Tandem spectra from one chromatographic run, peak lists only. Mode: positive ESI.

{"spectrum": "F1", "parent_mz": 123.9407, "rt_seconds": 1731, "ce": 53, "peaks": [[59.0679,364],[77.0914,999],[79.0541,173],[92.0023,186]]}

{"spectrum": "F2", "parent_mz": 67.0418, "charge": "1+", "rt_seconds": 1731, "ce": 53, "peaks": [[56.3061,999]]}

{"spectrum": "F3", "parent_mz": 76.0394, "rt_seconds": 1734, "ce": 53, "peaks": [[58.0654,999],[63.3371,195],[76.0393,227]]}

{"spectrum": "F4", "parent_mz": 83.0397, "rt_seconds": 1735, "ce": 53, "peaks": [[54.1231,954],[77.9496,999]]}

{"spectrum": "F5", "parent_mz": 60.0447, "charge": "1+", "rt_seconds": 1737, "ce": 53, "peaks": [[60.0447,201],[60.0811,999]]}

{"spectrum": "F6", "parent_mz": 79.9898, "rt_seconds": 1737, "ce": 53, "peaks": [[50.2722,999]]}

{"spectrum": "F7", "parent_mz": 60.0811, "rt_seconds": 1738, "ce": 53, "peaks": [[60.0447,227],[60.0811,999]]}

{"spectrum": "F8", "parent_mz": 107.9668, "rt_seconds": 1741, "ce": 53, "peaks": [[62.9998,999],[78.8097,276],[83.1574,325]]}

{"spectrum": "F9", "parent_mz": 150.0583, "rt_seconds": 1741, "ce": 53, "peaks": [[56.0498,747],[61.0108,999],[62.9339,285],[83.8759,275],[93.0573,346],[104.0530,442],[133.0320,592]]}

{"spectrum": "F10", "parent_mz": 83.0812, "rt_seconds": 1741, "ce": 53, "peaks": [[55.6301,767],[59.7770,759],[74.0965,999]]}

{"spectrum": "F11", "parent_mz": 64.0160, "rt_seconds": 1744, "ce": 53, "peaks": [[57.8540,312],[64.0183,999]]}

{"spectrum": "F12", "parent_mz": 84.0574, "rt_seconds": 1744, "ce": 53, "peaks": [[53.0026,587],[56.0501,999]]}

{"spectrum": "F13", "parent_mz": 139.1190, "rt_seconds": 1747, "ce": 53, "peaks": [[92.0023,195],[92.1103,999],[93.0448,377],[121.0396,343]]}

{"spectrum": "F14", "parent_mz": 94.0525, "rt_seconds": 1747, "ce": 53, "peaks": [[52.0187,999],[55.2329,468],[55.2585,532],[70.7426,524]]}

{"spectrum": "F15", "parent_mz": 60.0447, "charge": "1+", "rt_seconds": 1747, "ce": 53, "peaks": [[57.3323,999],[57.7797,977]]}

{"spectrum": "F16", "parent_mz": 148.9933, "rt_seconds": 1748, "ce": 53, "peaks": [[52.5030,797],[62.4149,922],[125.2526,956],[141.4673,999]]}

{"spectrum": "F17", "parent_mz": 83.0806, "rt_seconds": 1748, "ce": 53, "peaks": [[50.7314,682],[51.5178,865],[52.5904,790],[65.1808,787],[65.9771,819],[74.0962,999],[74.8309,898],[75.6646,808]]}

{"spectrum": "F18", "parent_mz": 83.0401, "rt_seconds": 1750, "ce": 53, "peaks": [[50.0354,727],[50.0488,660],[51.8726,782],[59.8791,852],[69.6784,882],[72.8428,742],[75.1139,999]]}

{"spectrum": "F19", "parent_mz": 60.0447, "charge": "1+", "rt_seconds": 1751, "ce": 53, "peaks": [[52.9622,880],[54.2577,999],[55.9043,985]]}

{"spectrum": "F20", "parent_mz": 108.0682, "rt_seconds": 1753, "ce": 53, "peaks": [[62.9998,999],[66.0339,213],[87.9781,224],[92.0017,276]]}

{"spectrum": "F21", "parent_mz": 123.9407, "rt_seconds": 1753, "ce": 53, "peaks": [[59.0680,256],[71.9761,138],[74.0120,163],[77.0913,999]]}

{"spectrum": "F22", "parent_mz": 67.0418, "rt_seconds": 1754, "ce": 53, "peaks": [[54.7224,872],[59.4376,999],[65.4755,908]]}

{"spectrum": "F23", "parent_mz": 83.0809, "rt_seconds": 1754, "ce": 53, "peaks": [[53.6022,854],[53.9471,789],[56.9248,845],[66.2052,892],[71.5219,978],[73.6751,999]]}

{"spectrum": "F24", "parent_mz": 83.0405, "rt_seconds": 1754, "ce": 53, "peaks": [[59.0164,900],[59.3262,757],[60.6175,808],[62.5837,801],[76.1941,994],[79.5446,999]]}

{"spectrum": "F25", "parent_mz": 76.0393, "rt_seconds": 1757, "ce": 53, "peaks": [[54.8398,207],[58.0654,999]]}

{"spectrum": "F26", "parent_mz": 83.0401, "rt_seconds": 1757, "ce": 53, "peaks": [[76.8132,999],[80.9220,759]]}

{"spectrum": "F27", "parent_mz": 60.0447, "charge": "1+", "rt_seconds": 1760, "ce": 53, "peaks": [[60.0447,227],[60.0811,999]]}

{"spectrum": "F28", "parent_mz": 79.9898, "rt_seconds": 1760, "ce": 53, "peaks": [[53.8034,953],[55.4159,941],[61.7232,999]]}

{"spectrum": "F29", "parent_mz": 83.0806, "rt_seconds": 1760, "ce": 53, "peaks": [[61.9410,900],[70.4843,999]]}

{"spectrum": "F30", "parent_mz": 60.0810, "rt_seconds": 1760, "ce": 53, "peaks": [[60.0447,220],[60.0811,999]]}

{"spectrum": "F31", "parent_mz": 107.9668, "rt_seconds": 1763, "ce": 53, "peaks": [[50.2739,245],[62.9998,999],[64.2402,382],[65.3400,279],[65.3579,305],[66.0339,312],[81.7871,305],[101.7577,316]]}

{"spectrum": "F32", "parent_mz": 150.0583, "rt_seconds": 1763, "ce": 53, "peaks": [[56.0498,999],[61.0108,750],[85.0981,222],[104.0528,437],[133.0318,509]]}

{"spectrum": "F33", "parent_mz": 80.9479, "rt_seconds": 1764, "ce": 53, "peaks": [[53.9979,470],[54.0343,999]]}

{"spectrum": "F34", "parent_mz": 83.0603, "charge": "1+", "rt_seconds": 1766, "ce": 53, "peaks": [[58.9316,439],[83.0604,999]]}

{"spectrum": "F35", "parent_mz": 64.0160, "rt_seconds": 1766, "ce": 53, "peaks": [[50.6991,494],[51.5852,505],[51.6991,548],[53.3605,512],[53.7093,516],[54.5743,517],[55.0119,471],[55.8852,575],[57.5181,610],[58.4941,515],[58.7496,593],[59.0505,568],[60.1623,545],[60.2303,541],[60.8986,521],[61.2925,654],[61.3090,508],[64.0184,999]]}

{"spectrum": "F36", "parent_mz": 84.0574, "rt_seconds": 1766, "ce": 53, "peaks": [[53.0025,740],[56.0497,999]]}

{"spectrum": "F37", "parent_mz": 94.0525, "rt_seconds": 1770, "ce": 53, "peaks": [[52.0186,915],[53.0265,724],[67.0418,824],[87.9686,632],[92.0040,999],[94.0524,697]]}

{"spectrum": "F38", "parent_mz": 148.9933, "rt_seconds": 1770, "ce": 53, "peaks": [[57.3452,657],[57.6547,694],[59.0730,620],[105.2165,789],[107.5019,874],[114.5698,799],[118.1860,999],[143.0672,788]]}

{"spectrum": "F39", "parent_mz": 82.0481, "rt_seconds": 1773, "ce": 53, "peaks": [[55.0374,999],[82.0484,755]]}

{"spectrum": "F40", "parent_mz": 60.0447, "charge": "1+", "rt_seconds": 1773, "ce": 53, "peaks": [[53.5326,999]]}

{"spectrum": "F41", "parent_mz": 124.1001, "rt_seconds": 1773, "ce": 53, "peaks": [[59.0680,253],[77.0913,999]]}

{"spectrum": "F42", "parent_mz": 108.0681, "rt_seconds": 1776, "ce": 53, "peaks": [[56.2040,348],[61.4422,293],[62.9998,999],[82.3760,341],[85.3927,371],[105.4594,305]]}

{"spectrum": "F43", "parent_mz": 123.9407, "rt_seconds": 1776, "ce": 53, "peaks": [[51.3782,129],[51.4646,120],[53.3061,158],[59.0680,223],[59.2557,169],[64.1220,166],[77.0913,999],[84.6848,146]]}

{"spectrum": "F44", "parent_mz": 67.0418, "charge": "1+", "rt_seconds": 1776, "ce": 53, "peaks": [[57.3917,999]]}

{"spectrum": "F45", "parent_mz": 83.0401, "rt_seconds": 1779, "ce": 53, "peaks": [[54.0062,699],[61.9181,840],[62.3723,735],[63.9462,656],[66.5999,660],[69.2396,999],[80.7153,739]]}

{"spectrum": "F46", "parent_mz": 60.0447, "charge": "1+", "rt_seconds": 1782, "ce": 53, "peaks": [[60.0448,135],[60.0811,999]]}

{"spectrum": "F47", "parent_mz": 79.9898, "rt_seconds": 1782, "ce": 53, "peaks": [[77.8628,999]]}

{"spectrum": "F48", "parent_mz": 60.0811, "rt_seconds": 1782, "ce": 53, "peaks": [[60.0447,94],[60.0811,999]]}

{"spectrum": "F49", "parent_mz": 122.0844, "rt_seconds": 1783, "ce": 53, "peaks": [[53.0393,103],[75.0757,999],[80.9480,283],[105.0701,593],[122.0844,181]]}

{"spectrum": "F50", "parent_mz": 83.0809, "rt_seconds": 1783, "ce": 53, "peaks": [[60.7564,853],[69.9002,999]]}

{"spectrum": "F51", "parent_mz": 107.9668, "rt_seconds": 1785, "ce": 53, "peaks": [[62.9998,999],[67.0419,379],[92.0018,511]]}

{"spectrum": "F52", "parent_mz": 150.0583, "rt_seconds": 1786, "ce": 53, "peaks": [[56.0498,999],[61.0109,996],[104.0528,723],[107.0741,370]]}

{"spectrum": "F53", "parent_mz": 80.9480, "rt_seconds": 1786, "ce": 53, "peaks": [[53.9978,419],[54.0343,999]]}

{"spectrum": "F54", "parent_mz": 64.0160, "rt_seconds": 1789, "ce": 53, "peaks": [[58.6026,424],[58.7897,469],[59.2989,399],[64.0186,999]]}

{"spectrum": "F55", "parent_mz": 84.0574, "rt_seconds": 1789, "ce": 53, "peaks": [[51.0273,363],[56.0499,999]]}

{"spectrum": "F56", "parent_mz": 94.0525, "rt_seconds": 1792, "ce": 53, "peaks": [[52.0186,999],[53.0265,386],[69.8869,368]]}

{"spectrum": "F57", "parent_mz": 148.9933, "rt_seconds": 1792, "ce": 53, "peaks": [[51.2903,693],[57.4814,734],[63.5095,734],[116.7479,946],[145.6652,999]]}

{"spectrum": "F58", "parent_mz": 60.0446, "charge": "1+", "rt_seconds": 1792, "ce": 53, "peaks": [[50.2194,972],[53.2806,940],[57.4038,999]]}

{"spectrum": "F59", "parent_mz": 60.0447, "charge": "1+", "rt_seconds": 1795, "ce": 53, "peaks": [[55.6735,908],[58.3370,999]]}

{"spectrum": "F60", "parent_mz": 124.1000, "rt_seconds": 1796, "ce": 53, "peaks": [[50.5605,224],[71.8890,303],[77.0912,999]]}

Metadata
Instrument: Thermo Q Exactive Orbitrap
Study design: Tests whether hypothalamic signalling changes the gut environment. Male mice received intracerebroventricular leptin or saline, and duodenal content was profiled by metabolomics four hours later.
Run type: pooled QC
Run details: material: Duodenum; sample source: Quality Control; chromatography: HILIC; Merck SeQuant ZIC-HILIC (150 x 2.1 mm, 5 µm); treatment group: Quality Control
Study: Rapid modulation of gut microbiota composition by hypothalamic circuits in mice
